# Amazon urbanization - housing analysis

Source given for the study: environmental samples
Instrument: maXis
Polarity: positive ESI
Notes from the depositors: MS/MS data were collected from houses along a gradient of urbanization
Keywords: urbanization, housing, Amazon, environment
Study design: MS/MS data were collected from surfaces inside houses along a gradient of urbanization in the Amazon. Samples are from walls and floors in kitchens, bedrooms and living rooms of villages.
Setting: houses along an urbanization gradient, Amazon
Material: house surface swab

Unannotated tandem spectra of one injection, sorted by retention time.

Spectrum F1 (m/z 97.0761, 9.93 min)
| m/z | rel. int. |
|---|---|
| 96.056 | 23 |
| 97.077 | 100 |

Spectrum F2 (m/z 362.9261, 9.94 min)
| m/z | rel. int. |
|---|---|
| 90.977 | 44 |
| 158.962 | 46 |
| 172.096 | 22 |
| 176.973 | 15 |
| 188.124 | 25 |
| 190.062 | 24 |
| 226.952 | 100 |
| 227.962 | 19 |
| 241.147 | 16 |
| 242.154 | 24 |
| 247.201 | 16 |
| 289.187 | 16 |
| 295.113 | 16 |
| 295.175 | 24 |
| 305.111 | 15 |
| 317.152 | 21 |
| 347.311 | 15 |
| 361.155 | 16 |
| 361.192 | 20 |
| 361.225 | 24 |
| 361.239 | 21 |
| 361.336 | 16 |

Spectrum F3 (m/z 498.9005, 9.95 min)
| m/z | rel. int. |
|---|---|
| 90.975 | 38 |
| 124.087 | 31 |
| 158.965 | 88 |
| 205.093 | 29 |
| 210.086 | 34 |
| 226.951 | 100 |
| 230.089 | 28 |
| 231.036 | 29 |
| 250.900 | 34 |
| 252.123 | 34 |
| 267.156 | 49 |
| 268.123 | 40 |
| 269.141 | 37 |
| 279.250 | 36 |
| 286.920 | 38 |
| 309.166 | 29 |
| 321.201 | 33 |
| 362.928 | 37 |
| 403.173 | 32 |
| 453.086 | 29 |
| 475.370 | 36 |
| 497.347 | 32 |

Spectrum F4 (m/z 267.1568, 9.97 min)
| m/z | rel. int. |
|---|---|
| 97.103 | 13 |
| 101.058 | 13 |
| 112.972 | 12 |
| 117.962 | 13 |
| 148.086 | 11 |
| 172.098 | 21 |
| 174.044 | 11 |
| 179.137 | 11 |
| 182.971 | 12 |
| 186.115 | 14 |
| 186.125 | 15 |
| 206.145 | 11 |
| 208.131 | 10 |
| 219.985 | 10 |
| 222.205 | 15 |
| 226.128 | 10 |
| 228.022 | 10 |
| 246.136 | 16 |
| 249.146 | 24 |
| 257.174 | 11 |
| 263.832 | 12 |
| 267.157 | 100 |

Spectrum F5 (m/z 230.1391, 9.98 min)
| m/z | rel. int. |
|---|---|
| 97.988 | 16 |
| 101.058 | 16 |
| 120.969 | 15 |
| 141.054 | 18 |
| 143.999 | 20 |
| 159.963 | 19 |
| 162.009 | 16 |
| 163.089 | 24 |
| 165.965 | 17 |
| 172.097 | 26 |
| 175.112 | 21 |
| 183.972 | 19 |
| 187.930 | 15 |
| 187.982 | 15 |
| 188.973 | 15 |
| 190.985 | 20 |
| 199.079 | 15 |
| 206.020 | 17 |
| 207.137 | 22 |
| 213.122 | 15 |
| 221.004 | 18 |
| 230.139 | 100 |

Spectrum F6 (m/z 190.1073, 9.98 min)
| m/z | rel. int. |
|---|---|
| 83.087 | 40 |
| 87.048 | 91 |
| 97.988 | 38 |
| 102.954 | 39 |
| 102.970 | 36 |
| 121.973 | 49 |
| 125.988 | 36 |
| 130.087 | 59 |
| 130.966 | 49 |
| 133.973 | 39 |
| 144.984 | 36 |
| 147.949 | 49 |
| 149.956 | 52 |
| 154.964 | 36 |
| 165.961 | 78 |
| 168.064 | 44 |
| 174.102 | 47 |
| 178.125 | 38 |
| 179.020 | 42 |
| 179.063 | 40 |
| 188.088 | 48 |
| 190.109 | 100 |

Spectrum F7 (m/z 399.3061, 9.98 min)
| m/z | rel. int. |
|---|---|
| 81.070 | 14 |
| 145.957 | 16 |
| 172.978 | 14 |
| 183.049 | 13 |
| 188.921 | 14 |
| 194.914 | 14 |
| 202.898 | 13 |
| 226.036 | 13 |
| 227.059 | 12 |
| 299.156 | 12 |
| 300.158 | 12 |
| 317.159 | 12 |
| 322.235 | 15 |
| 357.205 | 12 |
| 359.746 | 12 |
| 370.137 | 13 |
| 374.170 | 13 |
| 376.996 | 13 |
| 377.795 | 14 |
| 389.229 | 12 |
| 397.300 | 13 |
| 399.307 | 100 |

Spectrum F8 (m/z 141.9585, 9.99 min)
| m/z | rel. int. |
|---|---|
| 79.017 | 7 |
| 84.946 | 7 |
| 97.968 | 100 |
| 99.938 | 6 |
| 107.085 | 6 |
| 109.102 | 8 |
| 110.963 | 9 |
| 113.964 | 33 |
| 115.967 | 12 |
| 117.979 | 6 |
| 118.940 | 8 |
| 119.033 | 7 |
| 119.052 | 8 |
| 126.003 | 8 |
| 128.040 | 7 |
| 128.948 | 7 |
| 128.952 | 7 |
| 130.979 | 9 |
| 131.021 | 8 |
| 131.974 | 28 |
| 133.972 | 12 |
| 141.958 | 35 |
